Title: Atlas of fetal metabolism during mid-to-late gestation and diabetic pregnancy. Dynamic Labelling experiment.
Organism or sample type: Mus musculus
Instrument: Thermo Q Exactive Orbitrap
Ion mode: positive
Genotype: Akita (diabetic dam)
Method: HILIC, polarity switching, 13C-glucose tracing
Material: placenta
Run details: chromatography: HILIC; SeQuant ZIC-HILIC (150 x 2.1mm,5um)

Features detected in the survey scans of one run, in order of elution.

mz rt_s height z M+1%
120.055 557 3.4e3 - -
681.209 560 7.8e4 - -
680.923 560 6.6e4 - -
595.932 560 5.7e4 - -
596.059 560 5.1e4 - -
596.184 560 4.5e4 - -
681.496 560 4.0e4 - -
953.292 560 3.7e4 - -
573.947 560 3.6e4 - -
952.891 560 3.0e4 1 24
291.154 560 2.8e4 - -
680.780 560 2.8e4 - -
953.492 560 2.5e4 - -
148.060 560 2.4e4 - -
681.639 560 2.3e4 - -
315.185 560 1.7e4 - -
595.808 560 1.7e4 - -
295.149 560 1.6e4 - -
122.081 560 1.6e4 - -
794.076 560 1.4e4 - -
589.949 560 1.4e4 - -
112.109 560 1.3e4 - -
790.570 560 1.3e4 - -
611.931 560 1.0e4 - -
671.922 560 9.0e3 - -
143.118 560 8.8e3 - -
679.495 560 8.5e3 - -
856.618 560 7.4e3 - -
234.184 560 6.4e3 - -
594.934 560 6.3e3 - -
124.076 560 6.2e3 - -
140.107 560 5.9e3 - -
153.102 560 4.8e3 - -
185.153 560 3.9e3 - -
290.145 563 4.4e4 - -
262.139 563 2.7e4 - -
667.226 563 2.5e4 1 28
343.191 563 2.3e4 - -
856.449 563 7.2e3 - -
137.065 563 5.4e3 - -
192.050 567 2.1e4 - -
242.907 567 1.3e4 - -
129.138 567 4.7e3 - -
709.789 571 6.4e4 - -
684.253 571 5.7e4 1 26
828.087 571 4.1e4 - -
621.442 571 4.0e4 - -
827.919 571 2.9e4 3 116
186.911 571 2.6e4 - -
621.567 571 2.5e4 - -
709.645 571 2.5e4 1 58
993.904 571 2.5e4 - -
993.302 571 2.4e4 - -
325.112 571 1.9e4 - -
621.066 571 1.6e4 - -
827.752 571 1.4e4 1 82
487.164 571 1.2e4 - -
649.215 571 1.2e4 - -
621.817 571 9.0e3 - -
711.190 571 8.5e3 - -
993.102 571 8.2e3 - -
244.932 571 7.8e3 - -
342.138 571 6.0e3 - -
678.922 571 5.9e3 - -
166.975 571 5.3e3 - -
316.187 571 5.0e3 - -
193.094 574 6.4e4 1 10
744.080 574 6.2e4 1 28
710.218 574 5.2e4 - -
144.927 574 4.3e4 - -
304.160 574 4.1e4 - -
621.317 574 3.8e4 - -
710.361 574 3.4e4 - -
828.420 574 2.9e4 - -
621.191 574 2.9e4 2 52
993.704 574 2.7e4 - -
993.503 574 2.5e4 - -
209.068 574 2.1e4 - -
710.504 574 1.8e4 - -
274.909 574 1.5e4 - -
226.904 574 1.3e4 - -
994.106 574 1.2e4 - -
112.076 574 8.3e3 - -
266.914 574 7.1e3 - -
250.891 574 5.9e3 - -
124.059 574 5.5e3 - -
266.896 574 5.2e3 - -
252.945 577 1.3e4 - -
212.033 577 1.1e4 - -
870.305 577 8.2e3 - -
304.898 577 7.5e3 - -
187.000 581 4.6e4 - -
140.994 581 3.2e4 - -
208.982 581 2.9e4 - -
230.963 581 2.2e4 - -
161.128 581 1.4e4 - -
406.201 581 5.7e3 - -
221.149 584 5.9e4 - -
260.196 584 5.4e4 - -
212.105 584 4.5e4 - -
327.079 584 2.7e4 - -
238.037 584 1.3e4 - -
790.645 584 1.0e4 - -
856.533 584 7.7e3 - -
160.966 584 6.3e3 - -
284.878 584 6.3e3 - -
150.112 584 6.3e3 - -
138.091 584 4.2e3 - -
308.090 588 7.6e4 1 15
444.030 588 6.6e4 - -
212.086 588 5.7e4 - -
679.103 588 5.2e4 1 25
190.049 588 4.4e4 - -
262.050 588 4.0e4 - -
190.107 588 3.3e4 - -
590.088 588 3.3e4 - -
892.288 588 3.0e4 1 29
126.091 588 2.6e4 - -
212.108 588 2.6e4 - -
154.086 588 2.2e4 - -
790.801 588 2.0e4 - -
228.195 588 1.7e4 - -
790.492 588 1.6e4 - -
212.078 588 1.4e4 - -
123.080 588 1.4e4 - -
73.065 588 1.4e4 - -
172.096 588 1.2e4 - -
906.394 588 1.2e4 - -
384.220 588 1.2e4 - -
220.181 588 9.3e3 - -
348.069 588 8.4e3 - -
228.123 588 8.1e3 - -
161.096 588 7.6e3 - -
226.180 588 7.5e3 - -
212.126 588 7.2e3 - -
230.095 588 7.2e3 - -
146.081 588 7.1e3 - -
206.089 588 6.8e3 - -
240.170 588 6.2e3 - -
433.329 588 6.0e3 - -
238.179 588 5.7e3 - -
734.242 588 5.5e3 - -
420.318 588 5.5e3 - -
195.138 588 5.2e3 - -
130.050 591 7.6e4 - -
733.106 591 7.5e4 1 24
711.124 591 6.9e4 - -
651.113 591 6.5e4 - -
277.102 591 5.7e4 - -
159.112 591 5.0e4 - -
213.094 591 4.8e4 - -
259.092 591 4.7e4 - -
70.570 591 4.7e4 - -
142.086 591 3.8e4 - -
313.063 591 3.7e4 - -
777.069 591 3.5e4 - -
824.244 591 3.2e4 - -
315.079 591 3.2e4 - -
279.092 591 3.0e4 1 19
484.275 591 2.7e4 - -
338.340 591 2.7e4 1 26
168.068 591 2.1e4 - -
134.045 591 2.0e4 - -
790.723 591 1.9e4 - -
701.083 591 1.5e4 - -
144.993 591 1.4e4 - -
799.052 591 1.3e4 - -
831.027 591 1.1e4 - -
790.875 591 1.1e4 - -
147.080 591 1.1e4 - -
856.281 591 1.0e4 - -
290.268 591 1.0e4 - -
423.182 591 9.6e3 - -
906.482 591 8.5e3 - -
723.066 591 7.7e3 - -
119.085 591 7.5e3 - -
211.169 591 7.1e3 - -
124.112 591 6.9e3 - -
258.278 591 6.8e3 - -
215.164 591 6.1e3 - -
283.174 591 6.1e3 - -
113.118 591 5.8e3 - -
185.153 591 5.4e3 - -
165.091 591 4.4e3 - -
142.938 594 7.3e4 - -
262.887 594 3.8e4 - -
194.117 594 3.7e4 - -
263.086 594 3.5e4 - -
400.144 594 3.2e4 - -
846.306 594 2.2e4 1 45
851.260 594 2.0e4 - -
829.279 594 1.6e4 - -
180.894 594 1.6e4 - -
354.025 594 1.1e4 - -
856.701 594 1.1e4 - -
84.045 594 9.1e3 - -
906.576 594 7.6e3 - -
220.132 594 7.2e3 - -
369.022 594 6.9e3 - -
791.031 594 6.4e3 - -
335.195 594 6.2e3 - -
166.916 594 4.9e3 - -
355.018 598 3.9e4 - -
204.913 598 2.8e4 - -
245.076 598 2.2e4 - -
112.108 598 1.5e4 - -
130.122 601 7.9e3 - -
142.948 605 3.2e4 - -
186.911 605 2.4e4 - -
194.098 605 4.8e3 - -
164.930 608 4.8e4 - -
226.904 608 1.3e4 - -
227.115 608 1.2e4 - -
242.906 608 9.5e3 - -
124.937 608 7.0e3 - -
207.972 608 6.1e3 - -
180.903 608 6.1e3 - -
264.888 608 4.5e3 - -
338.029 611 8.0e3 - -
112.076 611 7.2e3 - -
856.616 611 6.6e3 - -
266.896 611 5.1e3 - -
324.898 611 3.0e3 - -
856.450 615 5.4e3 - -
346.880 615 4.2e3 - -
253.179 615 3.3e3 - -
198.123 615 3.0e3 - -
426.839 615 2.6e3 - -
155.081 615 2.4e3 - -
628.064 619 5.3e4 1 22
650.046 619 3.8e4 - -
309.164 619 2.7e4 - -
466.012 619 2.3e4 - -
612.102 619 1.8e4 - -
672.028 619 1.6e4 - -
627.198 619 1.5e4 - -
609.092 619 1.5e4 - -
246.921 619 4.6e3 - -
234.064 619 4.2e3 - -
234.089 619 3.8e3 - -
376.258 619 3.4e3 - -
120.966 619 3.2e3 - -
188.128 619 3.0e3 - -
179.106 619 2.8e3 - -
240.918 619 2.7e3 - -
158.096 619 2.7e3 - -
506.956 622 4.7e4 - -
502.000 622 3.6e4 - -
188.115 622 3.4e4 - -
102.128 622 3.1e4 - -
528.938 622 2.9e4 - -
375.222 622 2.5e4 - -
550.919 622 1.9e4 - -
152.056 622 1.4e4 - -
572.901 622 9.7e3 - -
487.993 622 6.2e3 - -
153.065 622 3.7e3 - -
166.086 622 3.1e3 - -
108.045 622 3.0e3 - -
232.040 622 2.9e3 - -
101.079 622 2.8e3 - -
85.076 622 2.6e3 - -
161.136 625 5.6e3 - -
83.086 625 4.2e3 - -
187.107 625 3.8e3 - -
129.957 625 3.2e3 - -
113.096 625 3.0e3 - -
99.081 625 2.5e3 - -
790.954 629 6.7e3 - -
218.149 629 5.4e3 - -
193.094 632 6.2e4 - -
191.113 632 9.1e3 - -
112.076 632 8.5e3 - -
173.103 632 5.2e3 - -
169.133 632 3.9e3 - -
393.284 632 3.8e3 - -
120.056 632 3.5e3 - -
151.086 632 3.3e3 - -
118.082 632 3.2e3 - -
126.066 632 2.9e3 - -
202.107 632 2.6e3 - -
258.979 636 5.8e4 - -
280.961 636 2.3e4 - -
154.969 636 1.9e4 - -
147.112 636 1.7e4 - -
112.108 636 1.6e4 - -
252.971 636 1.4e4 - -
320.953 636 8.5e3 - -
831.026 636 8.0e3 - -
356.955 636 6.4e3 - -
315.079 636 5.8e3 - -
262.123 636 4.3e3 - -
212.127 636 3.0e3 - -
143.070 636 2.9e3 - -
141.102 636 2.7e3 - -
483.990 639 3.3e4 - -
205.154 639 2.8e4 - -
505.972 639 9.2e3 - -
243.025 639 6.3e3 - -
129.102 639 6.1e3 - -
527.953 639 5.6e3 - -
831.110 639 5.3e3 - -
401.246 639 3.6e3 - -
189.123 639 3.5e3 - -
112.119 639 3.5e3 - -
172.169 639 2.5e3 - -
153.102 642 3.1e3 - -
856.698 642 3.1e3 - -
109.076 646 5.8e4 1 7
341.002 646 2.2e4 - -
328.074 646 1.5e4 - -
127.039 646 5.6e3 - -
212.077 646 3.6e3 - -
362.984 649 3.1e4 - -
384.965 649 1.8e4 - -
329.012 649 1.6e4 - -
406.947 649 1.5e4 - -
326.001 649 1.5e4 - -
306.092 649 1.1e4 - -
186.160 649 1.0e4 - -
440.961 649 4.6e3 - -
369.004 649 4.3e3 - -
790.799 649 4.1e3 - -
121.065 649 3.9e3 - -
681.065 649 2.9e3 - -
244.132 649 2.5e3 - -
266.966 652 1.1e4 - -
288.947 652 4.1e3 - -
790.722 656 6.5e3 - -
856.365 656 5.0e3 - -
830.942 656 4.9e3 - -
129.138 659 5.0e3 - -
264.888 659 4.4e3 - -
202.885 659 3.2e3 - -
250.999 659 2.8e3 - -
322.866 659 2.7e3 - -
266.914 663 9.6e3 - -
115.123 663 4.6e3 - -
266.896 663 4.3e3 - -
171.101 663 3.7e3 - -
446.841 663 3.1e3 - -
234.917 666 3.7e4 - -
274.909 666 2.5e4 - -
204.147 666 1.2e4 - -
161.128 666 1.0e4 - -
158.128 666 7.0e3 - -
202.933 666 6.3e3 - -
380.873 666 4.4e3 - -
136.105 666 3.0e3 - -
317.996 666 2.5e3 - -
344.891 670 8.6e3 - -
290.883 670 6.1e3 - -
346.880 670 3.5e3 - -
283.281 670 3.4e3 - -
213.184 670 3.1e3 - -
197.117 670 2.9e3 - -
252.143 670 2.5e3 - -
218.948 670 2.3e3 - -
250.037 673 4.9e3 - -
218.149 673 4.8e3 - -
388.853 673 2.9e3 - -
199.096 673 2.6e3 - -
279.685 677 1.6e4 2 34
301.151 677 1.6e4 - -
122.027 677 6.9e3 - -
140.037 677 6.3e3 - -
163.107 677 3.8e3 - -
831.277 677 3.8e3 - -
265.917 677 2.8e3 - -
225.184 677 2.5e3 - -
116.107 680 1.6e4 - -
405.008 680 1.4e4 - -
213.120 680 1.0e4 - -
603.021 680 6.1e3 - -
224.881 680 3.1e3 - -
545.978 684 2.1e4 - -
567.959 684 1.3e4 - -
155.079 684 1.3e4 - -
70.066 684 1.1e4 - -
177.061 684 9.6e3 - -
589.941 684 7.3e3 - -
184.888 684 6.8e3 - -
217.053 684 3.8e3 - -
537.659 684 3.6e3 2 96
299.257 684 2.9e3 - -
139.086 684 2.9e3 - -
174.112 684 2.5e3 - -
130.065 684 2.3e3 - -
112.108 687 1.3e4 - -
145.133 687 7.4e3 - -
381.878 687 3.6e3 - -
113.119 687 3.2e3 - -
376.258 687 3.0e3 - -
194.136 687 2.7e3 - -
130.958 687 2.5e3 - -
169.097 687 2.4e3 - -
341.002 690 1.4e4 - -
239.113 690 8.8e3 - -
85.065 690 2.3e3 - -
350.227 697 5.4e3 - -
